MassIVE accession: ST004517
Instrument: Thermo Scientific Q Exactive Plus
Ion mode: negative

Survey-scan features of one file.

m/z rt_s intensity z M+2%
423.078 501 2.4e5 1 -
382.116 501 1.8e5 1 -
399.106 501 1.2e5 1 -
385.152 502 3.5e5 1 -
405.158 502 9.1e4 1 -
771.204 502 8.7e4 1 21
867.535 503 3.2e5 1 13
943.574 504 1.1e6 1 14
431.158 504 1.7e5 1 -
347.115 504 1.4e5 1 -
960.565 504 1.2e5 1 19
400.145 504 1.2e5 1 -
445.192 505 9.1e5 1 2
241.146 505 5.9e5 1 -
241.900 505 1.2e5 - -
197.083 505 1.1e5 1 -
343.214 506 9.6e4 - -
243.125 506 7.9e5 1 -
957.554 506 2.2e5 1 17
545.261 506 1.3e5 1 -
528.270 506 9.9e4 1 -
489.143 506 9.0e4 1 -
417.161 507 9.0e5 1 4
135.046 507 9.3e5 1 -
287.058 507 5.4e5 1 -
137.025 508 4.4e5 1 -
259.110 508 9.1e4 1 -
146.967 509 6.2e5 - -
535.378 509 1.9e5 1 7
373.143 510 1.4e5 1 -
273.172 510 1.4e5 1 -
987.603 511 1.1e6 1 17
384.151 511 4.5e5 1 4
911.564 511 3.1e5 1 14
1004.594 511 9.6e4 1 18
375.147 512 6.3e5 1 3
373.131 513 1.2e5 1 -
1001.583 514 1.9e5 1 -
445.192 514 4.0e5 1 -
255.089 515 2.4e5 1 -
146.967 515 6.3e5 - -
89.025 516 1.1e6 - -
429.179 516 3.4e5 1 -
466.237 516 2.0e5 1 -
399.132 516 1.7e5 1 -
364.182 516 1.4e5 1 -
365.170 517 2.1e5 2 -
332.142 518 2.2e5 1 22
1031.631 518 9.5e5 1 17
443.177 518 2.1e5 1 -
387.111 518 1.1e5 1 -
1048.622 518 8.6e4 1 15
146.967 519 6.1e5 - -
475.184 519 3.2e5 1 4
955.575 519 2.4e5 1 14
343.087 520 3.0e5 1 -
701.373 520 2.0e5 1 11
255.115 520 1.3e5 1 -
729.331 521 2.0e5 1 -
273.172 521 1.5e5 - -
197.083 521 1.0e5 1 -
677.286 521 3.1e5 1 10
815.420 521 1.2e5 1 13
1045.611 522 1.6e5 1 18
146.967 522 6.4e5 - -
413.202 522 2.9e5 1 4
699.357 523 1.7e5 1 -
489.164 523 8.9e4 1 -
89.025 523 1.1e6 - -
397.225 523 1.0e5 1 -
503.195 524 2.0e5 1 -
425.021 524 1.2e5 1 -
396.125 525 1.9e5 1 -
466.237 525 3.8e5 1 -
380.148 525 2.8e5 1 -
1075.638 526 8.6e5 1 19
999.603 526 2.0e5 1 15
89.025 527 1.1e6 - -
319.168 527 6.9e5 1 2
257.167 527 4.4e5 1 -
365.174 527 4.0e5 1 4
301.157 527 1.9e5 1 -
382.164 527 1.0e5 1 -
289.157 527 9.3e4 1 -
466.295 527 9.0e4 1 -
146.967 528 6.2e5 - -
459.172 528 3.9e5 1 -
426.198 528 1.5e5 1 -
229.082 528 1.1e5 2 -
1089.618 528 1.6e5 1 19
445.193 528 9.7e4 1 -
352.178 529 1.3e5 1 -
473.205 529 3.2e5 1 5
363.180 529 2.7e5 1 -
514.287 531 1.0e6 1 3
257.131 531 3.4e5 1 -
411.041 531 3.1e5 1 -
436.240 531 1.6e5 1 -
443.158 531 1.6e5 1 -
331.132 531 1.1e5 1 -
279.137 531 1.1e5 1 -
403.012 532 2.1e5 1 -
278.141 532 1.2e5 1 14
199.099 532 1.0e6 1 -
1119.665 532 8.3e5 1 19
519.211 532 5.3e5 1 6
187.862 532 3.1e5 - -
214.881 532 2.9e5 - -
389.126 532 2.9e5 1 -
443.177 532 2.3e5 1 -
189.859 532 1.9e5 - -
466.008 532 1.5e5 1 -
155.109 532 9.2e4 - -
1043.631 533 1.8e5 1 16
200.130 534 8.8e4 - -
315.137 534 2.8e5 1 -
89.025 536 1.1e6 - -
403.142 536 1.3e5 1 -
243.125 536 7.2e5 1 -
447.179 536 1.9e5 1 -
457.211 536 1.3e5 1 -
459.172 536 1.1e5 - -
319.168 537 8.7e5 1 2
257.167 537 4.6e5 1 -
365.173 537 4.1e5 1 3
301.157 537 1.8e5 1 -
382.164 537 1.4e5 1 -
289.157 537 1.0e5 1 -
465.972 537 1.0e5 1 -
1133.645 538 1.3e5 1 -
379.015 538 1.0e5 1 -
351.108 538 9.3e4 1 -
1163.692 538 5.9e5 1 22
229.109 539 1.8e5 1 -
146.967 540 6.3e5 - -
411.241 540 1.5e5 1 -
1087.638 540 1.4e5 1 17
112.986 540 1.1e6 - -
617.264 540 6.0e5 1 9
137.061 540 3.4e5 1 -
333.147 540 1.2e5 1 -
146.967 541 6.1e5 - -
517.232 541 2.8e5 1 -
210.024 541 1.2e5 - -
1177.672 541 9.0e4 1 -
380.148 542 3.6e5 1 -
489.143 543 2.4e5 1 4
487.185 543 1.4e5 1 -
501.219 543 1.1e5 1 -
385.140 543 8.8e4 - -
377.072 543 1.5e5 1 -
447.208 544 1.7e5 1 -
563.237 544 6.5e5 1 5
308.152 544 2.2e5 1 -
266.608 545 1.1e5 2 -
373.131 546 5.3e5 1 3
1131.665 546 1.4e5 1 19
927.559 546 1.1e5 1 16
701.372 546 1.3e5 1 11
681.134 546 9.0e4 1 -
529.341 547 1.0e5 - -
521.326 548 2.2e5 1 7
146.967 548 6.7e5 - -
487.239 549 1.6e5 1 -
360.187 549 1.9e5 1 6
89.025 550 1.1e6 - -
453.288 550 2.4e5 1 -
407.282 550 1.4e5 1 -
429.197 550 2.2e5 1 -
223.135 550 1.2e5 1 -
267.125 551 9.5e5 1 1
416.200 551 1.2e5 1 -
364.162 551 9.6e4 2 -
443.176 551 8.7e4 1 -
466.294 551 4.5e5 1 4
307.066 551 1.3e5 1 -
253.052 551 9.7e4 1 -
139.113 551 9.6e4 - -
1175.693 551 9.5e4 1 20
154.063 551 8.9e4 - -
146.967 552 6.6e5 - -
561.258 552 2.5e5 1 6
398.166 552 1.4e5 1 -
971.570 553 1.1e5 1 17
281.104 554 5.5e5 1 -
535.342 554 2.0e5 1 9
531.211 554 1.2e5 1 -
89.025 554 1.1e6 - -
607.264 554 7.2e5 1 8
503.282 554 9.7e4 1 -
624.254 554 9.0e4 1 -
464.101 555 1.3e5 1 -
129.976 555 9.5e4 - -
112.986 555 1.1e6 - -
350.014 555 1.2e5 1 -
445.192 556 3.0e5 1 -
727.379 556 2.2e5 1 10
427.181 556 1.2e5 - -
371.116 556 1.4e5 1 -
101.981 556 1.2e5 - -
112.986 557 1.1e6 - -
373.131 557 7.8e5 1 -
431.213 557 2.2e5 1 -
561.200 557 1.2e5 1 -
419.137 557 9.6e4 1 -
193.051 557 9.3e4 1 -
591.339 557 8.9e4 1 -
713.290 557 2.3e5 1 9
345.230 557 1.2e5 1 -
500.271 559 2.2e5 1 -
323.199 559 1.5e5 1 6
386.195 559 1.2e5 1 -
377.126 560 1.0e5 1 -
438.142 560 8.8e4 1 -
1015.597 560 1.2e5 1 16
529.341 561 1.3e5 1 -
160.843 561 1.1e5 - -
162.840 561 1.0e5 - -
526.250 561 2.7e5 1 -
428.185 561 1.6e5 1 -
425.020 561 1.4e5 1 -
262.622 561 1.2e5 2 -
605.284 562 2.3e5 1 7
514.287 563 1.2e5 1 -
146.967 563 5.8e5 - -
503.340 563 4.4e5 1 6
651.290 564 7.6e5 - -
494.314 564 1.7e5 1 5
575.237 564 1.1e5 1 -
619.316 564 9.3e4 1 -
146.967 565 5.8e5 - -
587.290 565 1.6e5 1 -
358.171 565 1.0e5 1 -
815.419 565 1.2e5 - -
385.095 566 3.4e5 1 3
193.051 566 1.3e5 1 -
445.192 566 3.7e5 1 -
234.115 567 1.7e5 1 -
1059.625 567 1.2e5 1 19
551.237 567 1.1e5 1 -
508.330 567 1.1e5 1 -
112.986 567 1.1e6 - -
565.324 567 9.1e4 1 -
241.109 569 1.9e5 1 -
657.293 569 2.1e5 1 9
674.283 569 1.7e5 1 10
1179.641 569 8.4e5 1 30
611.287 569 4.7e5 1 6
674.322 569 2.3e5 1 -
625.282 569 1.8e5 1 37
689.230 569 1.6e5 1 18
201.114 570 5.5e5 1 -
549.346 570 1.3e5 1 -
764.377 570 1.1e5 - -
649.310 571 2.4e5 1 10
527.325 571 1.9e5 1 -
352.087 572 9.2e5 1 4
522.309 572 2.5e5 1 6
587.290 572 2.2e5 1 -
695.315 573 7.2e5 1 8
1103.631 573 1.0e5 1 24
339.110 573 4.0e5 1 43
385.094 573 2.1e5 1 -
643.372 573 1.1e5 1 11
619.263 573 9.6e4 1 -
676.340 573 9.4e4 1 -
273.172 575 1.1e5 1 -
373.131 576 1.9e5 1 -
565.325 576 1.7e5 1 -
530.281 576 1.8e5 1 -
146.967 577 6.1e5 - -
815.419 577 1.3e5 1 14
551.237 577 6.7e5 1 6
460.174 577 3.1e5 1 5
549.237 577 2.2e5 1 -
341.111 577 9.6e4 1 -
301.037 578 1.1e6 1 2
529.341 578 1.6e5 1 -
499.330 578 1.4e5 1 -
693.337 578 1.7e5 1 9
89.025 579 1.1e6 - -
413.256 579 3.4e5 1 3
1147.659 579 1.2e5 1 21
739.342 581 6.6e5 1 10
536.325 581 1.1e6 1 6
229.145 581 3.5e5 1 -
515.271 581 1.4e5 1 -
501.212 581 1.0e5 1 -
301.203 582 2.9e5 1 -
643.372 582 1.5e5 1 8
663.290 582 9.3e4 1 -
651.389 583 3.8e5 1 8
427.181 583 2.7e5 1 -
331.047 583 1.9e5 1 -
499.330 583 1.8e5 1 -
508.330 583 4.7e5 1 5
356.209 583 2.3e5 1 -
418.283 584 4.0e5 1 4
435.273 584 1.8e5 1 -
266.589 585 4.3e5 1 -
460.174 585 2.9e5 1 -
649.373 585 2.1e5 1 -
531.225 585 1.3e5 1 -
458.278 585 1.5e5 1 -
448.239 585 8.9e4 - -
565.325 586 1.9e5 - -
653.341 586 1.7e5 1 -
737.363 586 1.4e5 1 12
267.091 586 1.1e5 - -
307.074 587 1.6e5 1 -
439.036 587 1.4e5 1 -
149.061 587 3.8e5 1 -
783.391 588 5.9e5 1 11
513.345 588 2.1e5 1 7
569.335 588 1.5e5 1 -
453.287 588 1.1e5 1 -
269.141 588 1.2e5 1 -
146.967 589 5.7e5 - -
499.330 589 1.9e5 1 -
464.303 589 2.8e5 1 7
452.303 589 8.6e4 1 -
445.192 590 2.5e5 1 -
413.256 590 1.1e6 1 4
529.340 591 9.4e4 1 -
258.078 592 3.9e5 1 -
413.202 592 2.3e5 1 -
456.171 593 1.4e5 1 -
781.412 593 1.3e5 1 -
423.276 594 8.1e5 1 5
337.167 594 1.1e5 1 -
567.301 594 9.2e4 1 -
513.345 594 2.5e5 1 7
343.261 594 1.4e5 1 -
432.244 594 1.3e5 1 -
827.418 595 5.1e5 1 14
468.216 595 1.0e5 1 12
279.615 595 9.4e4 - -
339.110 595 8.8e4 1 -
362.152 596 1.3e5 1 -
392.213 596 1.2e5 1 -
551.236 596 3.8e5 1 7
146.966 597 5.7e5 - -
501.212 597 3.9e5 1 7
458.277 597 1.6e5 1 -
544.341 598 3.4e5 1 6
412.181 599 3.3e5 1 4
651.388 599 3.1e5 1 8
583.315 599 1.4e5 1 -
267.125 599 1.9e5 1 -
825.439 599 1.1e5 1 -
146.966 600 5.8e5 - -
565.325 600 3.1e5 1 5
342.176 600 1.2e5 1 -
466.200 600 9.8e4 1 -
723.339 601 5.3e5 1 8
443.176 601 3.4e5 1 -
179.108 601 8.7e4 - -
411.240 601 5.4e5 1 4
871.472 601 4.5e5 1 13
223.098 601 1.7e5 1 -
585.330 601 1.6e5 1 8
485.217 602 2.4e5 1 -
513.345 602 6.6e5 1 6
535.377 603 6.1e5 1 8
468.215 604 1.5e5 1 9
431.212 604 1.1e5 1 -
181.051 604 9.3e4 1 -
423.276 605 5.2e5 1 4
487.239 605 1.8e5 1 -
435.077 605 1.2e5 1 -
477.272 605 2.5e5 1 4
429.196 606 1.8e5 1 -
160.843 607 1.4e5 - -
162.840 607 1.4e5 - -
475.269 608 8.9e5 1 -
815.594 608 8.7e5 1 18
146.966 608 8.0e5 - -
470.277 608 6.4e5 1 5
492.298 608 5.8e5 1 5
915.500 608 4.5e5 1 15
492.260 608 2.5e5 1 -
443.258 608 2.5e5 1 36
837.601 608 1.7e5 1 -
335.151 608 1.6e5 1 -
514.280 608 1.1e5 1 -
553.212 608 9.6e4 1 39
497.314 608 9.0e4 - -
491.288 608 9.0e4 - -
565.324 608 1.8e5 - -
543.257 608 9.5e4 1 -
527.324 609 8.7e4 1 -
101.025 609 2.4e5 - -
190.929 610 5.7e5 1 -
146.939 610 3.5e5 - -
187.862 610 2.5e5 - -
214.881 610 2.0e5 - -
189.859 610 1.7e5 - -
281.089 611 3.8e5 1 7
225.114 611 9.6e4 1 -
235.084 611 8.9e4 - -
